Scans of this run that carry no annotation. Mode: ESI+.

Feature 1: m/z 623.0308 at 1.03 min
331.9534 = 31
393.9719 = 44
413.9763 = 30
455.9876 = 31
475.9943 = 36
477.9899 = 48
540.0063 = 92
558.0178 = 32
623.0315 = 100

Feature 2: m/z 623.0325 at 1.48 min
287.9465 = 16
289.9444 = 18
290.9283 = 14
291.9371 = 17
331.9543 = 23
351.9587 = 16
393.9691 = 38
413.9763 = 28
415.9699 = 17
455.9871 = 34
475.9931 = 34
477.9902 = 43
540.0054 = 80
558.0154 = 34
623.0303 = 100

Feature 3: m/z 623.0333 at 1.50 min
269.9373 = 14
289.9434 = 24
290.9266 = 15
331.9523 = 26
351.9590 = 15
393.9701 = 51
413.9758 = 26
415.9731 = 19
455.9903 = 31
475.9958 = 30
477.9918 = 38
540.0067 = 79
558.0177 = 34
623.0306 = 100

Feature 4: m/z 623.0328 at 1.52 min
289.9430 = 23
291.9392 = 17
331.9526 = 27
393.9694 = 46
413.9777 = 32
415.9729 = 27
455.9865 = 32
475.9947 = 32
477.9919 = 39
540.0059 = 92
558.0151 = 31
623.0318 = 100

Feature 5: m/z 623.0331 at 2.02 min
125.9910 = 12
289.9430 = 20
331.9537 = 23
393.9694 = 45
413.9792 = 22
415.9729 = 20
455.9876 = 25
475.9939 = 27
477.9871 = 42
540.0060 = 81
558.0156 = 26
623.0303 = 100

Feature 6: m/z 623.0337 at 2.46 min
331.9525 = 23
393.9704 = 32
413.9756 = 20
455.9879 = 30
475.9942 = 30
477.9898 = 40
540.0055 = 82
558.0195 = 26
623.0315 = 100

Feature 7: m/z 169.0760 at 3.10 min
115.0542 = 17
169.0759 = 100

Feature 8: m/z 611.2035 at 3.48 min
245.1288 = 6
264.1012 = 5
296.0450 = 77
297.0491 = 10
298.0429 = 35
306.0292 = 11
308.0274 = 5
350.0560 = 8
367.0820 = 100
368.0846 = 14
369.0793 = 48

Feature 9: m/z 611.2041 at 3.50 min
245.1276 = 6
264.1021 = 7
278.0362 = 5
296.0452 = 91
297.0492 = 10
298.0416 = 42
306.0290 = 11
308.0265 = 7
349.0707 = 6
350.0558 = 8
367.0816 = 100
368.0852 = 22
369.0786 = 49

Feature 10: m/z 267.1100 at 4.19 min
134.0459 = 25
165.0235 = 10
182.0492 = 78
183.0510 = 9
184.0449 = 3
248.0956 = 6
267.1103 = 100

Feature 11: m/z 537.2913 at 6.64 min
99.0439 = 4
110.0600 = 4
122.0607 = 6
134.0811 = 12
152.0910 = 8
167.1429 = 9
176.0334 = 4
218.0542 = 4
277.1132 = 8
283.1287 = 8
326.1349 = 6
352.1139 = 8
357.1425 = 6
369.1406 = 8
537.2915 = 100

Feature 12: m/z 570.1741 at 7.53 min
303.1117 = 4
570.1727 = 100

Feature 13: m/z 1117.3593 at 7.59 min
570.1732 = 100
571.1757 = 23
572.1708 = 14
1117.3535 = 4

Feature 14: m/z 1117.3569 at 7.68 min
570.1730 = 100
571.1757 = 22
572.1714 = 14
1117.3558 = 4

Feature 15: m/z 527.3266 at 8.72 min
256.1691 = 100
257.1725 = 16
272.1638 = 60
273.1673 = 10

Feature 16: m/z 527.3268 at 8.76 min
256.1687 = 100
257.1724 = 16
272.1637 = 59
273.1670 = 10

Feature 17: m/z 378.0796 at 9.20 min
208.1441 = 2
209.1281 = 7
218.1289 = 4
261.0605 = 8
272.0522 = 100
273.0552 = 17
274.0537 = 4
275.1757 = 4
288.0469 = 3
289.0547 = 3
292.2011 = 8
293.1863 = 3
300.0473 = 24
301.0501 = 4
302.1863 = 6
317.0500 = 32
318.0529 = 8
360.0679 = 27
361.0709 = 5
376.2584 = 43
378.0788 = 89

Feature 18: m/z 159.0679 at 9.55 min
77.0385 = 5
92.0494 = 7
120.0449 = 11
130.0645 = 40
159.0678 = 100

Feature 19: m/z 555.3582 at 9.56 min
270.1851 = 100
271.1884 = 16
286.1799 = 88
287.1833 = 16

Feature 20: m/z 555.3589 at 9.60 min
270.1848 = 100
271.1883 = 17
286.1798 = 77
287.1834 = 13

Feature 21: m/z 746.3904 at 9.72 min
119.0850 = 7
158.0600 = 16
159.0679 = 5
160.0751 = 4
172.0748 = 5
186.0921 = 10
188.0708 = 6
200.0693 = 8
201.0783 = 6
202.0857 = 37
203.0896 = 5
256.1688 = 91
257.1723 = 17
298.1790 = 13
332.1850 = 100
333.1888 = 20
437.1927 = 14

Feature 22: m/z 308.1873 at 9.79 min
92.0492 = 5
120.0444 = 100
138.0551 = 34

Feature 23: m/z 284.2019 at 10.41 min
118.0653 = 1
130.0652 = 2
144.0807 = 11
145.0869 = 3
172.0756 = 5
173.0843 = 46
174.0877 = 13
184.0756 = 14
185.0800 = 2
186.0911 = 12
187.0977 = 5
198.0912 = 12
199.0971 = 4
200.1065 = 5
212.1067 = 4
213.1130 = 2
214.1220 = 2
284.2017 = 100

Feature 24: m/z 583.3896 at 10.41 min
284.2005 = 100
285.2037 = 19
300.1954 = 60
301.1988 = 11

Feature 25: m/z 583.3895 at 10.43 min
284.2006 = 100
285.2036 = 20
300.1953 = 64
301.1985 = 12

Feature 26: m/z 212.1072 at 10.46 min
154.0654 = 10
168.0793 = 5
173.0837 = 4
184.0764 = 16
196.0758 = 32
197.0825 = 38
198.0892 = 11
210.0917 = 13
212.1069 = 100

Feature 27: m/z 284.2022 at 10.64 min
118.0651 = 1
130.0651 = 2
144.0806 = 11
145.0868 = 3
172.0755 = 5
173.0842 = 46
174.0875 = 13
184.0754 = 15
185.0800 = 2
186.0910 = 12
187.0975 = 5
198.0910 = 12
199.0971 = 4
200.1062 = 5
212.1066 = 4
213.1128 = 2
214.1220 = 2
284.2015 = 100

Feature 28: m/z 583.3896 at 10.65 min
284.2002 = 100
285.2037 = 18
300.1954 = 57
301.1988 = 11

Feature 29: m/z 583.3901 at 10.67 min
284.2006 = 100
285.2040 = 19
300.1956 = 57
301.1992 = 11

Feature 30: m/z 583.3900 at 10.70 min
284.2007 = 100
285.2042 = 18
300.1958 = 58
301.1995 = 10

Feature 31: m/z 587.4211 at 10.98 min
284.2014 = 8
285.2040 = 2
286.2167 = 100
287.2197 = 20
300.1949 = 3
302.2119 = 61
303.2152 = 12

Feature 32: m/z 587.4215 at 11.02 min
284.2010 = 5
286.2166 = 100
287.2200 = 20
300.1959 = 2
302.2115 = 60
303.2148 = 10

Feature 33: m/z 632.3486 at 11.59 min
167.0334 = 10
167.1426 = 8
185.0435 = 3
279.1952 = 3
307.1899 = 45
308.1936 = 10
324.1651 = 2
327.1930 = 37
328.1961 = 5
329.1716 = 100
330.1761 = 11
335.1695 = 5
347.1828 = 10
479.2531 = 23
479.7548 = 11
480.2563 = 5
595.2920 = 2

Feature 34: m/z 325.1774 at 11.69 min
173.0821 = 3
284.2001 = 15
323.1613 = 8
325.1767 = 100

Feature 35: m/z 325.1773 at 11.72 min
284.2006 = 11
323.1599 = 3
325.1768 = 100

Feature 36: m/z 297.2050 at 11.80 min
144.0802 = 11
172.0757 = 8
173.0832 = 100
174.0893 = 7
176.0701 = 10
184.0754 = 7
186.0907 = 28
187.0988 = 8
198.0906 = 11
200.1054 = 5

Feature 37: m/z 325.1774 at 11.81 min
284.2001 = 5
325.1769 = 100

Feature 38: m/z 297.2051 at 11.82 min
144.0807 = 9
167.1423 = 5
172.0753 = 6
173.0833 = 100
176.0706 = 11
184.0751 = 7
186.0904 = 26
187.0979 = 6
198.0911 = 6
200.1060 = 5

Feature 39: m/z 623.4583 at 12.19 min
312.2320 = 100
313.2351 = 22
393.9707 = 4
477.9894 = 4
540.0065 = 7

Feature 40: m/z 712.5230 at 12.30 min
202.1208 = 2
329.2346 = 19
329.7357 = 8
330.2383 = 2
338.2389 = 4
366.2532 = 30
366.7543 = 15
367.2553 = 5
369.2606 = 100
370.2639 = 15
539.3870 = 40
539.8882 = 27
540.3900 = 10
540.8906 = 2

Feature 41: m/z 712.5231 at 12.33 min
193.1158 = 3
202.1225 = 4
239.1409 = 2
329.2345 = 20
329.7348 = 8
338.2396 = 4
366.2524 = 33
366.7539 = 17
367.2567 = 5
369.2612 = 100
370.2646 = 16
539.3870 = 39
539.8885 = 28
540.3893 = 11

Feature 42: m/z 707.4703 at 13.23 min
333.2039 = 33
334.2063 = 6
365.2296 = 100
366.2326 = 22
367.2365 = 2

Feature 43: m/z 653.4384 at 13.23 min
333.2034 = 32
334.2074 = 6
365.2298 = 100
366.2332 = 17

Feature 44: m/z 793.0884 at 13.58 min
223.0481 = 3
406.2832 = 17
406.7863 = 6
407.2878 = 3
409.2920 = 100
410.2959 = 7
599.4337 = 21
599.9352 = 16
600.4367 = 7

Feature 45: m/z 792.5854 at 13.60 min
223.0493 = 5
406.2837 = 29
406.7844 = 16
407.2861 = 3
409.2922 = 100
410.2953 = 14
599.4336 = 39
599.9355 = 29
600.4358 = 11
600.9374 = 4

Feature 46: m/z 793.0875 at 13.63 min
223.0481 = 3
406.2836 = 15
406.7861 = 8
407.2872 = 2
409.2923 = 100
410.2966 = 7
599.4351 = 20
599.9368 = 17
600.4374 = 5

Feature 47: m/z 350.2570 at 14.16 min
95.0857 = 17
112.0275 = 15
131.0010 = 34
149.0117 = 10
231.1425 = 17
239.2369 = 20
295.1931 = 22
313.2042 = 18
313.2728 = 20
331.2148 = 14
350.2571 = 100

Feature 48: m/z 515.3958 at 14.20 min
95.0862 = 5
112.0280 = 30
131.0014 = 12
223.0491 = 22
231.1431 = 41
237.2205 = 9
295.1939 = 16
313.2062 = 8
350.2565 = 100
350.7593 = 42
351.2595 = 7
385.2880 = 10
387.2423 = 15
515.3973 = 38

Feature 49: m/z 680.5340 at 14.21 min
115.0865 = 19
231.1425 = 9
350.2580 = 50
350.7594 = 19
351.2610 = 5
351.3003 = 7
352.2851 = 4
353.2658 = 100
354.2697 = 16
369.3108 = 6
515.3946 = 22
515.8970 = 14
516.3986 = 5

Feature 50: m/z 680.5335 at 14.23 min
115.0863 = 15
231.1423 = 9
350.2572 = 51
350.7588 = 19
351.2600 = 5
351.2996 = 6
352.2846 = 3
353.2652 = 100
354.2690 = 15
369.3099 = 5
515.3944 = 23
515.8955 = 16
516.3971 = 5

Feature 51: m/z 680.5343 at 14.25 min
115.0862 = 16
231.1426 = 9
350.2572 = 47
350.7591 = 19
351.2598 = 5
351.2995 = 5
352.2850 = 3
353.2653 = 100
354.2695 = 15
369.3105 = 4
515.3943 = 20
515.8958 = 14
516.3985 = 6

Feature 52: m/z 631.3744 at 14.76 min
300.1958 = 100
301.1991 = 19
631.3720 = 12

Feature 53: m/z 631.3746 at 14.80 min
300.1956 = 100
301.1983 = 19
302.2010 = 3
631.3722 = 12

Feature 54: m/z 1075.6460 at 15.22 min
505.3292 = 28
506.3330 = 9
549.3185 = 100
550.3217 = 30
551.3230 = 5
809.4731 = 2
809.9761 = 2
1075.6488 = 2

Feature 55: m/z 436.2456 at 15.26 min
170.0567 = 5
212.0675 = 11
436.2448 = 100

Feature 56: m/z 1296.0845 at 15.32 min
637.3042 = 14
638.3083 = 5
659.2861 = 100
659.7890 = 3
660.2899 = 35
661.2924 = 7
974.9501 = 5
975.4559 = 5
975.9577 = 4
977.4332 = 19
977.9333 = 23
978.4373 = 14
978.9397 = 6
1293.0862 = 5
1293.5956 = 8
1294.1031 = 7
1296.0846 = 39

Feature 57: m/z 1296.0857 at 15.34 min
637.3053 = 13
638.3081 = 5
659.2872 = 100
659.7879 = 4
660.2908 = 36
661.2930 = 6
974.9525 = 4
975.4578 = 5
975.9592 = 3
977.4346 = 19
977.9366 = 22
978.4377 = 13
978.9385 = 4
1293.0934 = 5
1293.5995 = 7
1294.1064 = 5
1296.0851 = 38

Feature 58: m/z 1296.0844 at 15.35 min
637.3052 = 12
638.3090 = 6
659.2872 = 100
659.7864 = 4
660.2907 = 38
661.2936 = 7
974.9573 = 3
975.4575 = 5
975.9623 = 3
977.4350 = 19
977.9371 = 22
978.4394 = 12
978.9410 = 5
1293.0944 = 5
1293.6008 = 8
1294.1028 = 5
1296.0850 = 35

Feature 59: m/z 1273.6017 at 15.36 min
581.2440 = 15
582.2477 = 4
637.3057 = 100
638.3094 = 33
639.3114 = 6
1273.6021 = 52

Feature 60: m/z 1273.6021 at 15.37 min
581.2440 = 16
582.2465 = 4
637.3065 = 100
638.3098 = 33
639.3124 = 6
1273.6025 = 38

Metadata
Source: Burkholderia
Mass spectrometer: impact
Extract: ethyl acetate
Strain: Burkholderia multivorans CF-1
Time: 48 h
Medium: LB
Study: Burkholderia trimethoprim LB
Keywords: Burkholderia, Trimethoprim
